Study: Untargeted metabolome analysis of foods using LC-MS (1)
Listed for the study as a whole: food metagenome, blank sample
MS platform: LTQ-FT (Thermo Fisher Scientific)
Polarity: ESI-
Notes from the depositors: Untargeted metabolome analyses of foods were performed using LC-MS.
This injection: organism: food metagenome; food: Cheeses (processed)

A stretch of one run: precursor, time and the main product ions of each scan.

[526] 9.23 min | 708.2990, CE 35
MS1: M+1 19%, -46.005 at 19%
406.3158:101 425.2502:31 517.0164:104 545.4473:71 552.6199:83 561.5952:197 563.1354:167 570.2338:139 578.4178:661 579.5161:307 587.6247:166 594.3240:88 611.1846:54 617.4690:184 618.8886:406 640.8696:159 645.2687:115 652.8690:82 661.3734:83 662.0375:999 664.8184:219 668.5950:50 675.6555:536 689.5364:254 691.5560:428

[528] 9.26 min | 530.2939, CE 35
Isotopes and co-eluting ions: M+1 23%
212.1022:85 238.0964:324 256.1241:999 273.2209:66 384.2974:36 401.2019:38 417.0436:43 440.4128:21 484.3787:35 512.4570:181

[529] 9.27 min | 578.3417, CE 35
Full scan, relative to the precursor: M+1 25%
184.1235:82 203.1614:192 220.1616:31 229.2421:65 247.1029:686 264.2184:999 282.1105:96 312.3162:176 313.3082:24 410.4188:245 414.4045:54 432.1864:78 433.0088:21 507.2266:68 532.2473:132 534.5209:65 560.4199:353

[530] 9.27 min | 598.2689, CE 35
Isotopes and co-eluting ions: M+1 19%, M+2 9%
552.3652:999

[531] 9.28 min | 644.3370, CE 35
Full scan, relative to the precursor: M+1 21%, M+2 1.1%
237.1333:61 255.2257:339 272.9000:30 351.9973:126 367.4014:25 369.1833:24 370.2632:285 388.4607:31 481.3654:21 499.3160:55 511.4101:34 512.4482:216 514.9437:24 529.4863:453 530.8823:146 554.4514:145 568.8114:21 570.6287:22 598.1906:415 609.0775:83 609.7056:65 622.1636:51 626.3912:999 627.3509:436

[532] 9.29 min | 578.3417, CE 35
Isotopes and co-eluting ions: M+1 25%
184.1537:90 203.1223:290 204.0038:38 220.1322:35 221.0761:22 229.1075:70 247.0635:656 248.1280:117 264.2033:999 265.2437:122 282.1917:96 312.3080:218 313.2311:59 410.4001:188 411.4546:36 414.1761:34 432.1723:84 433.0759:54 489.7120:23 504.9724:24 507.4178:80 508.2045:31 516.0217:29 533.0848:62 534.5567:99 560.4329:364 561.3873:160

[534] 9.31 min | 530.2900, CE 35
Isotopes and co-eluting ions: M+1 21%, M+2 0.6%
212.1102:93 238.0557:240 256.1024:999 273.1917:68 384.1772:41 401.0995:59 417.0092:68 484.2325:38 512.3918:222

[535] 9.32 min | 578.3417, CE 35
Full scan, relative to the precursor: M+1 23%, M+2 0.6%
184.0276:144 203.1075:287 229.1398:35 247.2164:491 264.1513:999 282.1478:97 312.3058:195 313.3439:49 366.3992:41 388.7711:21 410.4358:169 414.4753:47 489.5428:31 507.3890:49 516.5683:41 532.0132:167 532.9102:31 534.4431:77 560.4537:420

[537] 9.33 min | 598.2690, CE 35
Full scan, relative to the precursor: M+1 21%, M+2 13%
552.4359:999

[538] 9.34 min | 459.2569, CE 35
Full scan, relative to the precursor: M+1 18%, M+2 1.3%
212.0893:31 238.1738:191 256.1375:999 385.1876:23 391.3591:21 413.0571:28 414.8567:58 429.2143:31 441.3326:125

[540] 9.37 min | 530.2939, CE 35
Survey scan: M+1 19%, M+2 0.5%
212.2110:100 238.1738:255 256.1331:999 273.1630:64 384.2563:34 401.0384:56 417.0533:154 484.2842:33 512.2957:189

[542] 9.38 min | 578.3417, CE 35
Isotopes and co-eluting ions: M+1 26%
184.1593:117 196.0994:23 203.0483:312 219.9792:35 221.1138:50 247.2164:625 264.1839:999 282.3094:49 312.1929:78 313.1962:27 402.9421:35 410.3826:243 414.1658:21 432.2623:52 463.7095:20 488.3123:22 496.8134:53 504.9094:37 507.4924:109 515.2686:23 532.0906:292 534.6539:87 543.5735:24 550.6723:38 559.8808:88 560.5222:295 561.5472:28

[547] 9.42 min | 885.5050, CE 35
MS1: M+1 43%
264.2966:216 281.2895:30 335.4127:33 354.3881:30 401.0010:30 430.4592:45 446.3038:21 473.3029:90 474.3668:421 491.3908:999 505.4981:27 549.2012:25 558.2636:43 576.5179:120 602.3462:262 619.9329:174 620.5479:910 627.7770:30 695.5480:197 738.8784:73 739.5244:788 771.0737:51 787.5132:25 796.8832:26 805.6429:20 823.6862:35 838.9798:48 867.5362:441

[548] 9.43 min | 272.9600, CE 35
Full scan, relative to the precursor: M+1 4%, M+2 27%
114.9411:46 145.0810:53 158.9082:999 198.9662:24 228.0775:47 229.0927:594

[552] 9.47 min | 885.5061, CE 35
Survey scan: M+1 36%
263.1165:25 264.2216:152 281.1405:37 410.2172:30 473.3292:213 474.4114:510 475.5335:31 491.3929:999 576.5425:125 602.4856:135 611.1559:26 619.5190:70 620.5595:609 695.6796:72 739.4405:804 757.7100:38 823.6075:44 838.5790:40 839.2200:40 867.5066:462

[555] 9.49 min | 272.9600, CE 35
114.9627:45 145.1250:53 158.8860:999 228.0942:59 228.9932:518

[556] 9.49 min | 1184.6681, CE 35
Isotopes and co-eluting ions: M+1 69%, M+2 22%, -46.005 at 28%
900.7311:909 1071.0098:733 1116.6882:698 1139.0378:999

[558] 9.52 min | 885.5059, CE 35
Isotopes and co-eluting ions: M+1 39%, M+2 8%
264.2301:91 281.2614:51 354.3595:56 430.3506:51 473.3774:206 474.3840:349 491.3691:999 576.4164:151 602.3973:214 619.8498:235 620.5838:309 695.3480:31 739.5156:882 757.6171:29 841.4807:28 866.7985:33 867.5230:349

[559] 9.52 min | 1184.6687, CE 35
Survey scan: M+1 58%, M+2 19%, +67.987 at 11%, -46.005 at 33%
930.6486:894 1070.8428:999 1120.2524:222 1137.1808:222 1141.8276:907

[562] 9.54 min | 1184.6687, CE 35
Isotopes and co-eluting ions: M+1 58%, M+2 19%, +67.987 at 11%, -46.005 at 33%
1071.1876:999 1093.5923:322 1139.1880:398

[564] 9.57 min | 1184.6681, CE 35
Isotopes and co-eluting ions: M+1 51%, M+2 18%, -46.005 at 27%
931.7015:999 1037.6102:313 1148.4790:240 1159.0394:380

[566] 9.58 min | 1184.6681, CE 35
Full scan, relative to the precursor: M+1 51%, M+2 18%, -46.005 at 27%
626.6829:395 719.3250:577 809.4355:259 914.1306:999

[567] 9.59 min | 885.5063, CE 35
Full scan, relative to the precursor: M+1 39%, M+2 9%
264.2006:180 265.1488:65 336.3456:34 355.0452:30 430.4525:72 473.4026:184 474.3635:331 475.3557:72 491.3802:999 492.4266:523 576.5249:94 577.4574:70 587.6776:27 602.6283:161 603.5323:87 620.4745:896 621.5501:462 695.6768:57 696.6727:82 739.4355:781 740.5416:574 757.7304:28 771.9431:57 772.8451:35 788.5416:27 839.7367:68 867.4445:251 868.5779:240

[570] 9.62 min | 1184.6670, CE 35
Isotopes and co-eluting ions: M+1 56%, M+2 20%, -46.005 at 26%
1055.2721:999 1166.3596:735

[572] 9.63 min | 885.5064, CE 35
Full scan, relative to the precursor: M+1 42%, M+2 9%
264.2410:123 265.2881:46 282.1635:27 346.1877:24 430.4543:55 446.3640:34 473.5654:145 474.4062:328 475.4389:166 491.3858:999 492.4655:417 576.3787:104 577.4550:26 602.4523:194 603.4117:139 619.8123:139 620.5201:519 621.5571:245 695.4797:68 696.4669:95 739.4490:809 740.5566:472 741.3735:27 756.7673:52 772.9369:40 842.4879:32 867.5594:374 868.5864:234

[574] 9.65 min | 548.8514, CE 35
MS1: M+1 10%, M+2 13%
289.0370:117 304.9938:239 402.4531:44 403.0676:223 418.0813:39 418.9448:432 433.0203:47 434.8412:999 474.9072:62 502.0905:76 503.1689:42 504.4615:26 530.2330:24 531.0669:24

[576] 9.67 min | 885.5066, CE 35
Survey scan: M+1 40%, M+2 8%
247.2788:51 264.2765:206 281.2827:35 377.9861:50 430.4589:50 431.2983:63 473.3622:249 474.3188:378 475.3522:78 491.3195:999 492.3211:388 576.4828:72 577.5561:151 602.4844:252 603.5010:87 619.5606:31 620.5026:549 621.3822:216 695.5230:61 696.5469:94 739.4563:884 740.4712:509 756.6572:32 757.5784:54 813.0805:54 824.0052:39 867.4476:311 868.5408:276

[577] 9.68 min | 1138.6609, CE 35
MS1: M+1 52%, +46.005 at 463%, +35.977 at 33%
473.4531:46 491.4062:58 500.4691:32 517.5152:94 576.4092:58 588.3799:62 602.5846:99 620.5208:336 702.6462:34 709.3623:31 726.5558:112 727.4406:153 744.6176:999 751.3921:66 757.7113:67 855.6027:30 885.5306:132 948.8258:54 950.6227:55 974.4364:47 982.6763:88 992.6560:886 1057.9341:65 1078.8319:59 1096.7178:993 1103.6234:63 1120.6973:690 1121.7573:958

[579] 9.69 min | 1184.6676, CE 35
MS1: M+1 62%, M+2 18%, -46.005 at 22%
874.2805:435 932.2173:999 1072.7617:402 1140.8457:456 1142.4856:897 1150.3291:243 1166.2236:734

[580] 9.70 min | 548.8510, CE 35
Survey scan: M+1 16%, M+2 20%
174.8495:24 288.9136:115 304.9460:184 402.0960:22 403.0157:289 418.4674:122 419.0842:314 432.9789:42 434.3455:163 434.9726:999 474.9807:20 502.2559:55 503.1468:79 504.6987:32 520.9802:25 531.3289:24

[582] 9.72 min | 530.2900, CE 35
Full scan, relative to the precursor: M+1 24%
212.2192:79 238.1249:314 256.0995:999 273.2717:83 384.2217:49 385.1697:42 399.9097:28 401.0705:250 417.0687:415 440.2030:23 456.9085:50 483.9133:108 512.3629:199

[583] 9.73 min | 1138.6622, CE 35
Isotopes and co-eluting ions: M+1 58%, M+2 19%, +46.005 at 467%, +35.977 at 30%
473.3698:30 491.5184:60 500.3105:34 517.3777:74 558.5891:25 576.5157:30 588.4739:38 602.4348:60 620.5212:322 685.6688:25 702.4017:48 709.5013:58 726.5398:76 727.6035:207 744.6116:999 757.5658:74 855.5199:25 872.6808:78 885.5891:140 948.7308:31 950.6099:35 982.5951:60 992.6094:833 1078.1420:32 1096.6946:883 1103.5408:63 1120.6853:752 1121.7654:610

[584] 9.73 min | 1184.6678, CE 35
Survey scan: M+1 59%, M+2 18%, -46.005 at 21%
931.6117:926 949.1000:276 1166.3064:553 1167.0890:452 1169.7844:999

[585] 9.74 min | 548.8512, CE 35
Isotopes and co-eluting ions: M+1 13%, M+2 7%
288.9254:87 304.9371:219 402.3395:35 403.0297:243 418.1479:82 418.9946:298 433.0942:70 434.7979:999 502.1545:56 503.0786:91 504.0627:21 504.8796:33 531.1482:44

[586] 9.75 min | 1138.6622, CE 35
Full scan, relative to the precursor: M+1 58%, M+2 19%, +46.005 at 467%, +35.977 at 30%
491.3843:56 492.4172:52 517.3788:73 589.2872:47 602.6856:99 620.4458:301 621.5353:104 631.3945:45 709.3254:43 726.5312:160 727.5785:206 728.4959:104 744.5239:680 745.4714:391 751.6215:68 757.6804:82 855.1731:46 873.6847:59 885.6261:63 886.4534:69 982.6040:73 992.6697:473 993.7283:497 1096.6328:660 1097.7179:557 1120.6580:486 1121.6664:999 1122.7769:523

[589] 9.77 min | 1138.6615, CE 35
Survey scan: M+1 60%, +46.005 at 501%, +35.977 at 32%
380.1547:37 474.5216:73 491.5731:116 500.3626:42 517.4253:121 534.5101:34 576.5675:42 588.6154:56 602.4954:55 620.5422:279 702.5233:39 709.6432:32 726.5818:119 727.5016:175 744.5898:940 751.4200:54 756.8977:31 757.5712:46 872.7850:49 885.5062:83 950.5977:48 975.5144:46 982.5625:71 992.6895:828 1078.6494:60 1096.6898:999 1120.6492:610 1121.7690:759

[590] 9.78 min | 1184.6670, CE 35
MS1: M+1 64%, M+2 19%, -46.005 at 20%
425.1305:184 911.7681:307 1012.8312:999 1057.0898:191 1072.8037:324 1122.4076:263

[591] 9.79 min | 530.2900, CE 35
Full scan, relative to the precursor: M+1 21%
212.1589:101 238.1416:191 256.1811:999 273.2299:53 286.9341:36 384.1841:61 385.1461:39 400.9742:182 416.9001:457 440.2902:34 457.1342:26 484.2037:96 486.0150:22 512.3513:190

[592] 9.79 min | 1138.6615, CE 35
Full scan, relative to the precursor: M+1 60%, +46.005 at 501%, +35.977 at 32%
473.5292:81 491.3998:76 492.4690:55 517.4902:64 534.4082:51 576.5123:49 602.4081:62 620.5393:290 621.5614:145 631.6860:53 702.5142:56 709.5771:88 726.5245:101 727.5564:222 728.6611:93 744.5411:836 745.6329:513 751.4486:55 885.6082:123 886.5759:64 948.7662:66 992.5822:704 993.7094:468 1096.6733:700 1097.6501:534 1120.6674:608 1121.7249:999 1122.6826:433

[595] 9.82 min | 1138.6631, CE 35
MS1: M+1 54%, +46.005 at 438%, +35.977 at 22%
474.4102:53 491.4318:81 500.3992:35 517.2689:187 602.4937:52 620.4341:306 621.4655:61 631.4989:41 702.3625:78 726.5820:189 727.5408:315 728.3878:82 744.5183:822 745.6201:405 751.7372:44 757.5817:76 873.5927:42 885.4324:130 886.7031:57 982.6797:110 983.7308:79 992.5599:659 993.5881:694 1096.6536:587 1097.6780:620 1120.6985:555 1121.7178:999 1122.6586:453

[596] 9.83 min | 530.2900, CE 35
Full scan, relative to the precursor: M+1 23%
212.1166:86 238.1665:229 256.2119:999 273.3105:66 383.7223:27 384.3466:43 385.1433:25 400.2201:100 401.0779:219 416.3737:95 417.0883:473 440.4042:43 457.0371:45 484.1861:221 486.1357:44 512.4341:209

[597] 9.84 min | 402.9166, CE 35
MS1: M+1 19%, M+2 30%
238.1437:37 256.0972:132 273.0109:82 287.1374:49 288.9440:999 356.4304:27 357.1503:307 384.2333:221 385.3456:40

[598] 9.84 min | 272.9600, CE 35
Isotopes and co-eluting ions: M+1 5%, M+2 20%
114.9538:53 145.1491:50 158.9373:999 198.9778:22 211.2308:57 229.0157:586 237.1337:49 255.2516:870

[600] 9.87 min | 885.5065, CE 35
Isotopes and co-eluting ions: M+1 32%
247.0735:25 264.2242:110 354.3046:59 410.2469:40 430.3439:40 473.3679:143 474.4741:355 491.4415:999 558.4680:37 576.4483:75 602.4367:152 620.4607:418 695.5277:101 739.5327:668 787.6033:27 839.0154:24 849.6193:34 866.7571:27 867.5575:292

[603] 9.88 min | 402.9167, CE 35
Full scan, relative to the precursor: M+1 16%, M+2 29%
127.9847:34 238.0574:66 256.2570:154 273.1800:178 287.0790:67 288.0737:35 289.0187:999 312.1858:20 357.1743:529 358.1911:25 359.0323:21 384.2504:275 385.1514:54

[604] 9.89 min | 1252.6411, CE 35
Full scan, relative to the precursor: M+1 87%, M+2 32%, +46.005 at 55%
978.1738:122 1023.5653:264 1050.5459:342 1078.8717:671 1096.4170:734 1205.9825:192 1210.4806:999 1216.7341:308 1234.8781:575

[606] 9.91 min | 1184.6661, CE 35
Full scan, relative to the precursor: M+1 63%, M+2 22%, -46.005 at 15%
602.6060:132 907.8779:999 908.5315:435 909.4810:460 930.7261:162 954.8044:162 964.4733:200 992.8524:249 1028.9165:413 1123.0535:274 1135.1594:196 1148.3459:453 1165.5624:320

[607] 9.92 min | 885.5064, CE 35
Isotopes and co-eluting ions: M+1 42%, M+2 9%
264.1375:56 336.3948:29 354.3518:67 378.1519:29 410.2885:26 430.4363:65 473.3398:206 474.4016:277 491.4203:999 523.1382:21 549.4044:20 576.4934:76 586.5038:25 602.4394:102 619.9135:260 620.5624:356 695.5657:128 739.4255:800 740.4361:22 757.4992:36 787.1917:22 838.9117:56 840.6949:21 849.5361:75 867.4924:374

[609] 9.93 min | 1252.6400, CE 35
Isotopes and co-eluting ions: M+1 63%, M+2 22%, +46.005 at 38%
858.5437:328 1064.5129:166 1106.5444:291 1210.4573:999 1235.5573:166

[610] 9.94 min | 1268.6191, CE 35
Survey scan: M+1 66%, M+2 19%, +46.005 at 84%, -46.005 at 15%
906.4460:90 955.5691:255 1007.9419:120 1015.3445:274 1107.5698:999 1200.5055:52

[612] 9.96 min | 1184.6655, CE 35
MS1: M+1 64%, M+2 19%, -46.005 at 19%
665.6270:409 908.6268:779 909.7666:524 930.5735:400 931.4661:357 932.2848:616 1129.6350:975 1151.9357:999 1166.5355:847 1167.2217:557
